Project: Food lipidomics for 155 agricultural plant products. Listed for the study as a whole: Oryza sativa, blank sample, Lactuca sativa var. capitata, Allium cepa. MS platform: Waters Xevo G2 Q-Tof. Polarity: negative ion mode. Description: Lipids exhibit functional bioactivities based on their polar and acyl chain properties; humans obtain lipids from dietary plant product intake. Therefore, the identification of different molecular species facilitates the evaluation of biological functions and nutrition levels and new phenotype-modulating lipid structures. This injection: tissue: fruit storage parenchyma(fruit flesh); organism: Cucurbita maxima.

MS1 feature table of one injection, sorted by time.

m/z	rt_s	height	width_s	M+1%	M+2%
318.716	731	3.6e2	1	-	-
148.052	731	3.0e2	2	-	-
129.021	731	2.3e2	3	-	-
187.940	731	2.2e2	2	-	-
169.882	731	3.4e2	2	-	-
134.038	731	3.2e2	2	-	-
693.448	732	7.0e2	3	-	-
691.438	732	6.6e2	3	56	-
130.043	732	3.0e2	2	-	-
139.004	732	2.2e2	2	-	-
695.460	732	5.3e2	2	-	-
672.475	733	6.4e2	3	-	-
110.035	733	2.9e2	1	-	-
320.718	733	7.5e2	3	-	-
697.490	733	6.9e2	2	-	-
696.471	733	2.8e2	3	-	-
197.806	734	6.8e2	2	-	-
182.835	734	3.5e2	2	-	-
695.478	734	3.4e2	2	-	-
485.295	734	2.4e2	2	-	-
696.453	735	2.4e2	2	-	-
158.973	735	3.6e2	2	-	-
670.452	735	7.6e2	11	-	-
187.944	735	2.3e2	3	-	-
123.057	736	3.6e2	4	-	-
694.443	736	6.0e2	2	-	-
322.716	736	5.6e2	6	-	-
673.483	736	3.2e2	6	-	-
754.426	736	2.5e2	4	-	-
195.810	736	4.0e2	4	-	-
197.812	736	3.4e2	2	-	-
696.474	736	2.7e2	2	-	-
324.718	736	2.6e2	3	-	-
100.935	737	3.2e2	3	-	-
672.469	737	5.0e2	5	-	-
106.040	737	3.9e2	2	-	-
756.437	737	2.4e2	3	-	-
142.884	738	3.1e2	5	-	-
219.847	738	5.8e2	2	-	-
146.964	738	2.9e2	2	-	-
670.464	739	3.6e2	3	-	-
692.420	739	3.0e2	3	-	-
157.927	740	2.8e2	3	-	-
695.462	740	5.9e2	5	-	-
697.470	740	3.1e2	3	-	-
727.420	740	2.9e2	2	-	-
197.809	742	6.6e2	2	-	-
692.446	742	3.6e2	1	-	-
322.713	742	4.4e2	12	-	-
691.431	743	6.1e2	5	-	-
123.057	743	3.2e2	1	-	-
142.881	744	3.6e2	1	-	-
199.803	744	2.2e2	3	-	-
753.550	745	2.6e2	2	-	-
754.432	745	2.5e2	3	-	-
318.715	745	2.6e2	3	-	-
694.454	745	2.3e2	1	-	-
734.460	746	2.3e2	2	-	-
697.470	746	4.0e2	2	-	-
110.035	746	2.8e2	2	-	-
195.809	746	2.5e2	2	-	-
672.467	746	4.1e2	5	-	-
134.035	746	2.6e2	2	-	-
320.719	746	4.5e2	1	-	-
672.475	746	3.1e2	3	-	-
324.706	747	2.6e2	2	-	-
695.467	747	5.7e2	4	-	-
693.460	747	5.1e2	3	-	-
699.488	747	4.0e2	2	-	-
158.976	747	3.9e2	3	-	-
691.429	747	3.6e2	2	-	-
199.804	747	2.5e2	2	-	-
256.865	747	3.6e2	2	-	-
197.811	748	5.4e2	7	-	-
195.813	748	4.2e2	8	-	-
692.432	748	2.9e2	3	-	-
754.428	748	3.0e2	2	-	-
127.054	748	2.8e2	2	-	-
124.052	748	2.7e2	7	-	-
696.468	748	2.3e2	2	-	-
148.052	749	2.6e2	1	-	-
106.039	749	2.5e2	1	-	-
100.933	749	4.0e2	6	-	-
694.455	749	3.8e2	5	-	-
219.847	750	3.8e2	3	-	-
693.451	750	6.2e2	4	-	-
691.442	750	4.0e2	2	-	-
672.466	750	4.3e2	3	-	-
123.056	750	3.0e2	1	-	-
139.011	750	2.6e2	2	-	-
130.043	750	2.2e2	4	-	-
322.711	751	5.3e2	4	-	-
127.056	751	3.5e2	2	-	-
320.716	751	4.0e2	4	-	-
197.806	751	3.6e2	3	-	-
691.425	751	6.7e2	6	-	-
754.420	751	2.3e2	2	-	-
485.287	752	2.3e2	2	-	-
144.883	752	5.7e2	3	-	-
204.939	752	4.1e2	1	-	-
673.489	753	3.3e2	3	-	-
139.008	753	2.3e2	2	-	-
157.938	753	2.5e2	1	-	-
696.472	753	2.4e2	1	-	-
432.623	753	2.2e2	3	-	-
164.839	754	2.3e2	2	-	-
106.040	754	4.2e2	2	-	-
673.476	755	4.3e2	2	-	-
692.441	755	3.9e2	1	-	-
672.464	755	4.4e2	2	-	-
195.808	755	4.2e2	1	-	-
187.943	755	2.8e2	3	-	-
142.883	756	4.3e2	6	-	-
673.487	756	3.6e2	2	-	-
120.056	756	3.2e2	1	-	-
693.448	756	6.9e2	1	-	-
158.980	756	4.0e2	4	-	-
186.932	757	2.5e2	2	-	-
789.405	757	2.5e2	1	-	-
739.447	757	2.2e2	1	-	-
672.472	757	5.0e2	5	-	-
146.968	758	3.9e2	3	-	-
673.476	758	4.4e2	2	-	-
670.460	758	6.4e2	2	-	-
201.955	758	2.4e2	2	-	-
197.808	759	3.6e2	2	-	-
106.042	759	3.3e2	1	-	-
734.455	759	2.5e2	2	-	-
692.431	759	3.8e2	3	-	-
142.883	760	3.4e2	4	-	-
695.465	760	7.2e2	9	-	-
320.717	760	5.5e2	2	-	-
673.483	760	5.6e2	2	-	-
146.964	761	3.1e2	2	-	-
759.437	761	2.7e2	2	-	-
694.455	761	5.3e2	2	-	-
672.465	762	4.6e2	3	-	-
148.053	762	4.6e2	2	-	-
692.440	762	3.8e2	5	-	-
124.051	762	2.8e2	2	-	-
767.420	762	3.1e2	4	-	-
322.714	763	6.6e2	6	-	-
144.882	763	3.1e2	3	-	-
698.479	763	3.2e2	5	-	-
116.025	763	2.7e2	1	-	-
727.408	763	2.5e2	1	-	-
322.720	763	3.8e2	2	-	-
791.398	763	3.2e2	2	-	-
694.461	764	2.7e2	4	-	-
187.941	764	2.6e2	2	-	-
789.403	764	3.4e2	2	55	-
195.812	764	2.6e2	3	-	-
257.818	765	2.4e2	3	-	-
694.444	765	2.4e2	2	-	-
769.435	765	2.3e2	3	-	-
124.052	765	4.6e2	1	-	-
672.468	766	7.0e2	5	-	-
698.486	766	3.7e2	2	55	-
142.883	766	3.1e2	3	-	-
791.409	767	3.5e2	3	-	-
106.043	767	2.5e2	3	-	-
221.841	767	5.3e2	3	-	-
182.837	767	2.5e2	2	-	-
146.963	768	3.5e2	2	-	-
127.051	768	3.2e2	4	-	-
694.446	768	4.8e2	2	-	-
162.837	768	4.8e2	2	-	-
221.845	769	3.1e2	1	-	-
187.940	769	2.9e2	2	-	-
141.870	769	2.6e2	4	-	-
144.882	769	4.0e2	5	-	-
219.847	769	4.4e2	7	-	-
174.956	769	3.1e2	5	-	-
318.716	770	2.6e2	2	-	-
187.858	770	2.2e2	1	-	-
672.461	770	7.1e2	5	-	-
261.890	770	2.7e2	4	-	-
123.056	770	6.0e2	1	-	-
692.440	770	3.6e2	3	-	-
673.481	771	3.1e2	4	-	-
142.884	771	2.6e2	2	-	-
106.039	771	4.2e2	2	-	-
174.953	772	5.9e2	2	-	-
162.842	772	5.1e2	3	-	-
693.444	772	7.6e2	4	-	-
696.470	773	4.0e2	3	-	-
167.876	773	4.4e2	2	-	-
699.500	773	3.8e2	1	-	-
146.966	773	3.0e2	3	-	-
127.054	773	2.2e2	2	-	-
191.946	773	3.0e2	1	-	-
164.839	774	3.6e2	2	-	-
695.465	774	6.4e2	6	-	-
160.842	774	5.8e2	2	-	-
672.474	774	7.5e2	4	-	-
142.881	774	3.3e2	3	-	-
219.847	774	3.2e2	4	-	-
698.492	774	2.3e2	3	-	-
324.714	775	3.2e2	5	-	-
136.052	775	2.2e2	4	-	-
